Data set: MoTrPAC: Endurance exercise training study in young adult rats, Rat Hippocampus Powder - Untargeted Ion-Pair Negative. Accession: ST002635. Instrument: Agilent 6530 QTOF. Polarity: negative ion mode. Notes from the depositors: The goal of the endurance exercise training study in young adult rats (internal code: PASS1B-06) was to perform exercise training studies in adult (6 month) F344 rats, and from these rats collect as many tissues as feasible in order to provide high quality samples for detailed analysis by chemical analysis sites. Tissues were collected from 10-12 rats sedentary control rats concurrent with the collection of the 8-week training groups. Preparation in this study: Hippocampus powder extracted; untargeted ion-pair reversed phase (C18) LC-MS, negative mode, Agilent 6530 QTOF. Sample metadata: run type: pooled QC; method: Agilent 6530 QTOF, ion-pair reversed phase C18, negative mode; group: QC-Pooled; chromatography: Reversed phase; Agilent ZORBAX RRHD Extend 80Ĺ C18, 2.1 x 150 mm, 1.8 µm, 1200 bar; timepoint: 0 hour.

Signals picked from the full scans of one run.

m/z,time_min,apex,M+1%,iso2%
600.251,2.37,2.5e3,-,-
671.323,2.37,2.2e3,-,-
754.436,2.37,2.1e3,-,-
607.292,2.37,2.1e3,-,-
453.193,2.37,2.0e3,-,-
359.150,2.37,2.0e3,-,-
536.219,2.37,1.9e3,-,-
695.315,2.37,1.9e3,-,-
637.239,2.37,1.7e3,-,-
619.333,2.37,1.7e3,-,-
742.397,2.37,1.7e3,-,-
879.362,2.37,1.7e3,-,-
873.341,2.37,1.6e3,-,-
594.335,2.37,1.5e3,-,-
766.388,2.37,1.4e3,-,-
683.363,2.37,1.4e3,-,-
325.985,2.37,1.4e3,-,-
611.305,2.37,1.4e3,-,-
582.178,2.37,1.4e3,-,-
802.266,2.37,1.4e3,-,-
607.377,2.37,1.4e3,-,-
861.389,2.37,1.3e3,-,-
777.320,2.37,1.3e3,-,-
655.214,2.37,1.3e3,-,-
714.246,2.37,1.3e3,-,-
867.406,2.37,1.2e3,-,-
796.252,2.37,1.2e3,-,-
647.189,2.37,1.2e3,-,-
523.056,2.37,1.1e3,-,-
728.285,2.37,1.1e3,-,-
682.254,2.37,1.1e3,-,-
760.453,2.37,1.1e3,-,-
583.298,2.37,1.0e3,-,-
283.164,2.39,3.6e3,-,-
570.201,2.39,3.1e3,52,-
454.216,2.39,3.0e3,-,-
379.173,2.39,2.7e3,-,-
573.209,2.39,2.6e3,-,-
613.311,2.39,2.5e3,-,-
542.239,2.39,2.3e3,-,-
